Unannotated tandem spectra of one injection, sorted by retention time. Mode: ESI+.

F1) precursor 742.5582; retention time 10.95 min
117.0960 (999), 175.1376 (814), 740.4962 (731), 447.2964 (628), 497.3262 (613), 157.1270 (598), 439.2816 (589), 679.4617 (577), 740.1672 (573), 526.3461 (513), 505.3370 (496), 737.4998 (496), 563.3794 (488), 99.0856 (475), 438.2919 (472), 389.2532 (471), 410.2621 (464), 115.0802 (438), 467.3126 (421), 233.1786 (416), 496.3313 (411), 621.4201 (391), 468.3033 (385), 555.3686 (384), 681.4409 (376), 409.2701 (372), 623.4002 (361), 381.2429 (358), 740.8345 (358), 186.1276 (355), 87.0498 (343), 449.2740 (340), 380.2463 (319), 177.1189 (312), 391.2350 (312), 565.3555 (308)

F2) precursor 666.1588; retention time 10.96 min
447.2957 (999), 505.3379 (864), 621.4213 (862), 389.2540 (757), 563.3790 (753), 117.0962 (644), 438.2915 (601), 467.3132 (567), 409.2708 (551), 175.1376 (487), 496.3330 (452), 380.2493 (420), 438.7939 (316), 467.8165 (312), 622.4242 (287), 525.3535 (280), 409.7720 (278), 233.1781 (274), 331.2130 (255), 564.3831 (250), 496.8369 (249), 371.2450 (244), 157.1270 (242), 186.1288 (240), 313.2027 (240), 99.0857 (235), 351.2289 (234), 506.3418 (233), 554.3743 (206), 157.1084 (203), 380.7520 (198), 448.2977 (194), 115.0812 (166), 429.2849 (166), 390.2579 (161)

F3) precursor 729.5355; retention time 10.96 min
117.0958 (999), 175.1372 (957), 447.2971 (786), 505.3369 (775), 99.0855 (655), 679.4628 (601), 621.4183 (592), 563.3782 (590), 467.3117 (587), 446.2891 (567), 405.2493 (563), 157.1262 (553), 389.2536 (540), 463.2920 (530), 438.2901 (517), 695.4579 (515), 475.3111 (499), 233.1790 (496), 417.2681 (485), 87.0500 (463), 533.3525 (439), 562.3736 (426), 521.3320 (420), 637.4146 (407), 504.3316 (385), 115.0789 (380), 409.2717 (372), 496.3343 (370), 347.2089 (362), 453.2971 (353), 186.1296 (351), 579.3751 (349), 723.4890 (339), 215.1487 (338), 388.2512 (325), 431.2823 (317)

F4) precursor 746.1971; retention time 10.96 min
468.3016 (999), 117.0957 (963), 497.3218 (926), 505.3381 (876), 439.2836 (809), 389.2532 (801), 563.3787 (792), 410.2647 (786), 447.2944 (782), 739.4830 (752), 175.1388 (748), 737.5051 (695), 438.7907 (671), 438.2903 (667), 409.2682 (660), 621.4200 (656), 679.4655 (630), 681.4442 (625), 526.3418 (620), 467.3105 (606), 157.1265 (582), 99.0851 (575), 381.2387 (553), 380.2506 (540), 186.1289 (539), 496.3302 (506), 391.2344 (496), 233.1808 (488), 584.3893 (479), 313.2014 (474), 555.3689 (474), 468.8023 (456), 449.2743 (437), 497.8217 (423), 467.8148 (416), 87.0503 (413)

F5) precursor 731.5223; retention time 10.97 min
117.0960 (999), 447.2935 (813), 446.2903 (773), 475.3097 (733), 417.2677 (719), 679.4609 (694), 505.3392 (671), 621.4197 (661), 175.1374 (636), 504.3298 (631), 438.2945 (631), 389.2556 (600), 405.2494 (573), 563.3770 (542), 695.4545 (504), 157.1265 (500), 467.3127 (499), 562.3719 (497), 637.4147 (473), 533.3498 (449), 388.2495 (446), 463.2856 (426), 579.3767 (409), 99.0855 (402), 409.2693 (399), 380.2489 (396), 591.3953 (392), 453.2987 (374), 313.2039 (370), 533.8536 (367), 233.1789 (360), 525.3528 (360), 496.3306 (359), 347.2064 (355), 482.3199 (354), 424.2759 (326)

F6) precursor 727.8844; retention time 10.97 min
117.0963 (999), 505.3379 (700), 504.3318 (638), 438.2894 (622), 447.2938 (617), 175.1366 (614), 389.2534 (583), 467.3141 (578), 157.1270 (569), 679.4638 (569), 446.2906 (542), 725.4901 (512), 233.1794 (511), 563.3771 (501), 463.2893 (492), 621.4199 (476), 695.4551 (472), 475.3086 (471), 388.2461 (457), 417.2679 (446), 87.0499 (444), 405.2484 (435), 725.8223 (428), 521.3361 (414), 115.0813 (413), 533.3502 (409), 637.4158 (387), 496.3325 (373), 562.3731 (364), 409.2710 (361), 99.0856 (354), 446.7926 (334), 380.2505 (329), 419.2641 (323), 453.2979 (323), 347.2082 (321)

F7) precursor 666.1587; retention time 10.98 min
447.2956 (999), 505.3378 (895), 563.3802 (782), 621.4221 (764), 389.2551 (754), 117.0958 (602), 409.2700 (555), 438.2917 (554), 467.3120 (531), 175.1373 (430), 496.3332 (404), 380.2499 (375), 525.3560 (339), 438.7932 (312), 622.4240 (288), 409.7722 (277), 331.2123 (275), 496.8352 (275), 233.1785 (268), 313.2027 (263), 467.8134 (261), 564.3832 (253), 186.1290 (234), 448.2984 (230), 99.0857 (230), 371.2446 (224), 157.1271 (213), 554.3763 (208), 351.2277 (201), 506.3414 (200), 157.1077 (189), 525.8574 (184), 583.3965 (181), 115.0804 (162), 108.0908 (156)

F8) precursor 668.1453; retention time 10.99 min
447.2957 (999), 438.2914 (909), 409.2710 (841), 389.2543 (811), 505.3376 (790), 467.3121 (769), 563.3790 (745), 621.4210 (735), 496.3336 (643), 380.2500 (552), 117.0959 (546), 525.3544 (427), 175.1377 (425), 467.8138 (410), 438.7930 (399), 409.7722 (349), 313.2016 (348), 622.4269 (344), 186.1293 (340), 496.8351 (332), 351.2297 (329), 554.3766 (319), 331.2132 (311), 448.3000 (297), 371.2444 (295), 380.7518 (257), 157.1266 (255), 506.3419 (252), 525.8565 (230), 233.1787 (226), 157.1090 (220), 564.3831 (214), 429.2863 (212), 583.3945 (211), 99.0858 (207)

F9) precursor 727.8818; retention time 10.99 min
175.1376 (999), 117.0962 (956), 447.2955 (818), 679.4636 (765), 505.3363 (756), 563.3801 (730), 504.3313 (701), 621.4172 (658), 446.2875 (625), 389.2548 (616), 417.2666 (606), 233.1780 (600), 409.2706 (556), 725.4918 (551), 405.2519 (549), 467.3120 (537), 695.4602 (512), 475.3089 (498), 496.3312 (498), 438.2926 (484), 99.0866 (478), 637.4172 (472), 388.2489 (465), 157.1273 (459), 463.2903 (459), 115.0802 (457), 533.3521 (456), 725.8270 (399), 380.2506 (382), 347.2094 (370), 562.3697 (364), 186.1290 (344), 417.7696 (342), 521.3312 (341), 460.3062 (340), 579.3721 (340)

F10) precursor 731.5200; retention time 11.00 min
475.3124 (999), 505.3358 (979), 117.0961 (972), 175.1381 (944), 447.2944 (927), 446.2895 (890), 679.4629 (883), 621.4208 (854), 417.2679 (848), 504.3352 (809), 389.2528 (738), 438.2921 (731), 467.3130 (713), 533.3518 (693), 563.3812 (686), 409.2694 (647), 380.2506 (615), 695.4563 (580), 562.3716 (571), 504.8311 (568), 157.1263 (553), 405.2499 (553), 99.0857 (547), 496.3352 (540), 475.8111 (535), 463.2909 (532), 133.0905 (491), 388.2510 (469), 446.7901 (446), 591.3972 (429), 637.4174 (408), 453.2965 (398), 233.1799 (392), 467.8147 (392), 186.1283 (381), 533.8510 (378)

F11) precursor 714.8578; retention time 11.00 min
117.0964 (999), 175.1372 (743), 679.4624 (665), 389.2560 (562), 563.3817 (549), 709.4731 (549), 447.2963 (548), 621.4233 (542), 438.2930 (535), 409.2690 (496), 419.2665 (491), 467.3136 (444), 424.2760 (420), 380.2500 (408), 157.1257 (402), 651.4300 (400), 535.3491 (393), 477.3065 (389), 395.2552 (387), 505.3376 (387), 233.1777 (385), 453.2959 (372), 186.1282 (356), 711.8226 (352), 667.7946 (346), 482.3192 (344), 593.3921 (339), 667.4548 (320), 511.8427 (320), 496.3322 (304), 511.3430 (296), 540.3629 (296), 361.2208 (290), 99.0864 (287), 115.0799 (276), 313.2051 (262)

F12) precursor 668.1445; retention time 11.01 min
447.2955 (999), 505.3368 (898), 438.2915 (868), 409.2698 (867), 621.4206 (838), 467.3127 (799), 563.3793 (795), 389.2538 (780), 380.2489 (633), 496.3325 (595), 117.0960 (536), 438.7930 (498), 525.3529 (434), 175.1370 (393), 467.8135 (392), 409.7728 (385), 351.2293 (356), 313.2021 (350), 496.8348 (335), 622.4225 (323), 371.2442 (306), 525.8557 (295), 186.1289 (287), 554.3732 (284), 331.2114 (279), 564.3824 (274), 448.2989 (273), 233.1798 (267), 380.7515 (253), 429.2855 (249), 506.3405 (223), 157.1082 (212), 157.1259 (190)

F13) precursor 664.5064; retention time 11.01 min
447.2954 (999), 505.3378 (845), 389.2542 (779), 621.4216 (779), 438.2908 (687), 563.3783 (657), 409.2697 (604), 117.0959 (591), 467.3125 (587), 380.2493 (529), 496.3331 (453), 175.1377 (450), 525.3551 (334), 438.7935 (319), 467.8134 (293), 313.2009 (291), 409.7715 (278), 371.2428 (271), 331.2131 (267), 351.2287 (250), 554.3746 (245), 622.4246 (238), 233.1789 (235), 496.8349 (231), 506.3404 (226), 157.1093 (208), 448.2990 (201), 186.1292 (199), 564.3807 (194), 429.2848 (194), 99.0862 (187), 157.1261 (182), 525.8536 (179), 215.1487 (169), 87.0493 (162), 342.2240 (158)

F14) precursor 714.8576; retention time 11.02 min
447.2960 (999), 117.0959 (977), 505.3369 (857), 175.1376 (834), 477.3059 (800), 709.4720 (784), 621.4211 (773), 389.2545 (766), 482.3184 (762), 419.2655 (757), 651.4274 (748), 563.3786 (704), 157.1277 (695), 233.1788 (689), 467.3125 (684), 679.4666 (658), 511.3419 (627), 438.2905 (615), 535.3477 (608), 453.2976 (606), 593.3906 (570), 409.2710 (565), 496.3333 (541), 380.2491 (505), 424.2733 (499), 99.0853 (487), 361.2215 (475), 540.3604 (447), 395.2540 (440), 186.1285 (432), 667.7972 (430), 667.4586 (415), 525.3532 (409), 108.0909 (392), 313.2006 (373), 569.3788 (355)

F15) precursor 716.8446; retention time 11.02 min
453.2966 (999), 117.0956 (956), 679.4626 (875), 482.3162 (849), 447.2960 (826), 505.3371 (791), 389.2549 (785), 175.1375 (779), 438.2917 (779), 409.2703 (771), 395.2553 (743), 709.4749 (743), 477.3076 (738), 467.3131 (717), 424.2768 (706), 563.3800 (704), 511.3390 (679), 621.4225 (652), 540.3595 (614), 419.2619 (605), 380.2498 (563), 525.3542 (558), 593.3918 (558), 157.1259 (534), 535.3486 (530), 496.3320 (530), 453.7992 (512), 409.7701 (481), 186.1291 (474), 651.4303 (463), 115.0805 (460), 482.8198 (459), 99.0857 (455), 366.2321 (455), 714.2365 (441), 467.8147 (436)

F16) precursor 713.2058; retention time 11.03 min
447.2955 (999), 117.0962 (899), 679.4626 (811), 709.4734 (775), 175.1376 (761), 438.2909 (736), 424.2759 (708), 389.2545 (706), 621.4219 (697), 453.2962 (680), 563.3775 (664), 511.3399 (651), 419.2632 (642), 467.3143 (640), 99.0857 (638), 505.3349 (623), 477.3069 (616), 482.3183 (587), 651.4303 (558), 395.2585 (541), 409.2708 (541), 233.1786 (519), 535.3487 (499), 593.3885 (488), 380.2510 (455), 540.3556 (432), 366.2352 (403), 157.1260 (376), 313.2018 (344), 496.3338 (344), 710.4830 (333), 667.7961 (327), 87.0491 (324), 569.3815 (321), 711.4837 (318), 424.7758 (313)

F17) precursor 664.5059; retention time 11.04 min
447.2947 (999), 505.3361 (972), 621.4192 (902), 389.2534 (866), 563.3782 (762), 438.2909 (720), 467.3115 (717), 409.2696 (694), 496.3321 (567), 117.0959 (539), 380.2489 (497), 175.1370 (459), 525.3530 (404), 467.8133 (319), 438.7923 (311), 371.2437 (308), 313.2012 (301), 351.2281 (299), 409.7708 (298), 622.4221 (279), 233.1785 (278), 186.1279 (270), 564.3829 (263), 554.3740 (260), 506.3397 (245), 496.8332 (238), 99.0852 (233), 331.2124 (230), 448.2986 (228), 380.7512 (217), 157.1262 (214), 525.8548 (209), 157.1082 (208), 429.2850 (164), 554.8763 (164), 390.2565 (160)

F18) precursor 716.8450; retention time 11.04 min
453.2953 (999), 482.3170 (889), 438.2905 (864), 511.3373 (852), 424.2759 (802), 447.2939 (789), 621.4194 (750), 395.2541 (737), 679.4610 (734), 117.0953 (725), 419.2629 (722), 505.3351 (705), 409.2697 (698), 709.4688 (682), 467.3122 (669), 389.2530 (656), 593.3870 (615), 563.3787 (570), 651.4326 (558), 496.3298 (553), 175.1366 (535), 380.2481 (514), 540.3592 (495), 569.3822 (495), 535.3445 (490), 482.8179 (470), 511.8391 (457), 361.2225 (435), 366.2337 (425), 99.0853 (415), 477.3065 (412), 525.3532 (411), 714.4850 (406), 714.2351 (403), 467.8124 (400), 186.1268 (397)

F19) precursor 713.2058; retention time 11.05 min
175.1367 (999), 117.0957 (976), 453.2947 (910), 447.2946 (895), 679.4607 (888), 419.2622 (874), 709.4711 (853), 482.3171 (841), 409.2697 (840), 424.2734 (839), 505.3359 (806), 389.2533 (794), 621.4179 (775), 467.3111 (765), 438.2891 (748), 511.3364 (738), 563.3761 (724), 593.3881 (676), 477.3048 (649), 233.1783 (648), 651.4294 (609), 395.2543 (607), 157.1246 (568), 535.3458 (552), 115.0798 (551), 540.3604 (517), 361.2211 (509), 99.0851 (504), 496.3300 (504), 380.2503 (466), 366.2342 (453), 460.3044 (445), 313.2024 (430), 525.3547 (420), 453.7999 (412), 467.8150 (390)

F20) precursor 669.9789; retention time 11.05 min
667.7916 (999), 667.4570 (851), 668.1260 (606), 668.4608 (277)

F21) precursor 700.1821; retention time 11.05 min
117.0955 (999), 697.1452 (685), 697.4802 (591), 679.4614 (516), 433.2789 (477), 447.2962 (476), 175.1358 (462), 460.3038 (433), 607.4040 (415), 438.2888 (406), 621.4209 (373), 696.8060 (369), 505.3301 (364), 389.2506 (354), 108.0911 (351), 563.3762 (348), 665.4420 (339), 431.2839 (333), 186.1279 (312), 409.2696 (301), 115.0802 (300), 402.2625 (296), 682.4657 (294), 496.3380 (284), 233.1770 (279), 99.0851 (275), 549.3644 (262), 467.3108 (251), 698.4528 (251), 375.2378 (247), 373.2361 (243), 431.7856 (227), 467.8130 (220), 697.8165 (218)

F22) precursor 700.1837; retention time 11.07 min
117.0956 (999), 175.1367 (786), 447.2933 (720), 505.3358 (609), 679.4654 (599), 389.2525 (552), 697.1388 (544), 99.0851 (493), 665.4390 (491), 431.2852 (490), 491.3185 (475), 409.2694 (455), 563.3721 (454), 621.4212 (412), 549.3627 (408), 433.2787 (402), 607.4017 (389), 233.1755 (386), 460.3017 (381), 518.3434 (377), 697.4772 (373), 438.2917 (370), 375.2394 (359), 489.3199 (354), 402.2613 (325), 696.8037 (319), 157.1267 (312), 186.1279 (309), 525.3517 (304), 467.3115 (302), 496.3298 (295), 373.2402 (281), 698.4522 (256), 682.1340 (254), 680.4654 (249)

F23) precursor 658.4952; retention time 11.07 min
655.6954 (999), 447.2932 (840), 175.1375 (827), 505.3357 (784), 655.4446 (760), 117.0951 (729), 389.2515 (677), 563.3786 (669), 655.9436 (604), 438.2917 (587), 409.2717 (572), 467.3103 (557), 621.4164 (548), 656.1962 (504), 233.1783 (478), 496.3329 (467), 380.2462 (428), 186.1267 (377), 409.7709 (343), 525.3518 (343), 99.0855 (341), 115.0804 (334), 157.1252 (322), 87.0483 (321), 656.4420 (305), 313.2003 (285), 351.2258 (274), 371.2437 (273), 583.3854 (244), 133.0899 (243), 331.2104 (243), 448.2957 (240), 380.7498 (233), 342.2220 (225), 622.4153 (225), 487.3231 (222)

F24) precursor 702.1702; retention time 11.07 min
117.0950 (999), 438.2892 (882), 447.2950 (879), 489.3256 (858), 505.3342 (851), 460.3024 (803), 433.2765 (791), 607.4010 (773), 402.2596 (763), 679.4583 (751), 621.4178 (691), 467.3101 (687), 665.4432 (682), 389.2534 (659), 431.2808 (640), 491.3189 (637), 563.3805 (619), 409.2675 (612), 699.4713 (602), 175.1353 (595), 380.2499 (571), 518.3430 (563), 549.3597 (563), 373.2417 (558), 402.7608 (549), 699.2217 (543), 682.4597 (539), 496.3292 (524), 525.3526 (509), 375.2374 (494), 313.2023 (493), 547.3655 (477), 489.8228 (454), 698.9675 (448), 115.0797 (436), 409.7715 (435)

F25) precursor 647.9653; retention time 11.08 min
117.0951 (999), 175.1355 (880), 438.2902 (737), 133.0892 (711), 645.1894 (653), 621.4089 (630), 447.2916 (580), 504.3287 (537), 525.3517 (535), 497.3279 (501), 496.3322 (500), 403.2536 (492), 645.4426 (483), 563.3687 (467), 475.3129 (458), 613.4061 (449), 644.6893 (447), 438.7894 (431), 490.3137 (430), 645.6748 (428), 439.2783 (426), 380.2550 (422), 584.3946 (419), 409.2723 (410), 405.2515 (408), 461.2904 (401), 177.1156 (399), 467.3157 (395), 519.3280 (395), 526.3450 (395), 577.3854 (390), 505.3344 (383)

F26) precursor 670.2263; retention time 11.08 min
667.7912 (999), 667.4564 (803), 668.1259 (659), 668.4591 (280)

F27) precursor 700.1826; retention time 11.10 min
117.0964 (999), 175.1378 (906), 433.2783 (891), 447.2946 (853), 505.3367 (735), 621.4196 (721), 491.3196 (718), 679.4611 (705), 431.2839 (682), 467.3123 (659), 389.2542 (620), 563.3745 (597), 438.2892 (581), 460.3056 (579), 409.2692 (565), 375.2385 (542), 665.4475 (540), 233.1789 (533), 607.4059 (518), 489.3204 (501), 549.3631 (488), 496.3321 (486), 402.2630 (458), 380.2473 (427), 115.0801 (384), 157.1261 (382), 547.3640 (374), 99.0855 (372), 489.8258 (347), 108.0908 (333), 373.2423 (328), 467.8130 (323), 518.3428 (321), 186.1302 (319), 525.3578 (315), 438.7929 (306)

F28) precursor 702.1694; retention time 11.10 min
117.0954 (999), 409.2690 (916), 447.2961 (884), 438.2901 (863), 489.3220 (786), 431.2819 (763), 491.3191 (763), 679.4595 (740), 467.3118 (707), 402.2608 (681), 433.2776 (680), 460.3041 (677), 389.2532 (622), 665.4466 (615), 505.3364 (583), 621.4176 (567), 380.2488 (546), 496.3322 (542), 563.3760 (540), 175.1376 (529), 518.3430 (498), 607.4004 (495), 547.3626 (489), 549.3618 (479), 233.1774 (466), 373.2421 (460), 438.7921 (453), 375.2386 (452), 525.3513 (427), 371.2419 (396), 186.1289 (388), 467.8141 (384), 157.1256 (371), 402.7646 (365), 409.7688 (355), 115.0802 (354)

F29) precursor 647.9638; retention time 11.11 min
117.0955 (999), 644.9358 (859), 447.2862 (651), 505.3345 (641), 645.4304 (581), 446.2853 (579), 645.6855 (569), 563.3712 (558), 410.2590 (550), 115.0799 (542), 409.2644 (521), 233.1769 (498), 533.3486 (488), 496.3288 (486), 439.2802 (474), 454.2911 (470), 389.2463 (457), 133.0910 (455), 621.4158 (453), 606.3903 (443), 157.1267 (437), 403.2558 (430), 87.0484 (424), 99.0860 (424), 417.2629 (424), 497.3297 (416), 475.3093 (414), 521.3395 (414), 511.3380 (410), 468.3051 (408), 519.8346 (402), 449.2691 (393), 144.0819 (389), 438.2936 (389)

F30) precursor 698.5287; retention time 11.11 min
117.0956 (999), 447.2937 (827), 489.3227 (742), 438.2933 (712), 505.3365 (642), 389.2534 (640), 175.1372 (622), 607.4057 (614), 433.2790 (594), 679.4602 (584), 402.2611 (576), 431.2827 (568), 563.3751 (539), 409.2685 (539), 375.2361 (525), 467.3102 (525), 380.2501 (523), 491.3198 (523), 621.4156 (523), 665.4440 (521), 460.3029 (512), 549.3615 (476), 496.3301 (449), 518.3443 (445), 233.1783 (444), 547.3652 (438), 157.1265 (432), 115.0802 (378), 186.1272 (367), 460.8061 (337), 525.3533 (333), 99.0860 (333), 313.2045 (305), 554.3703 (301), 489.8260 (298), 564.3824 (294)

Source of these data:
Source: Mus musculus
Instrument: impact
Time: day 49 post-infection
Method: LC-MS C18 positive ESI, maXis Impact
Latitude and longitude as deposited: 32.84 N, 117.26 W
Treatment: Trypanosoma cruzi infection (CL+Luc)
Material: feces
Health: Chagas disease (infected)
Infection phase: post
Extract: 50% methanol
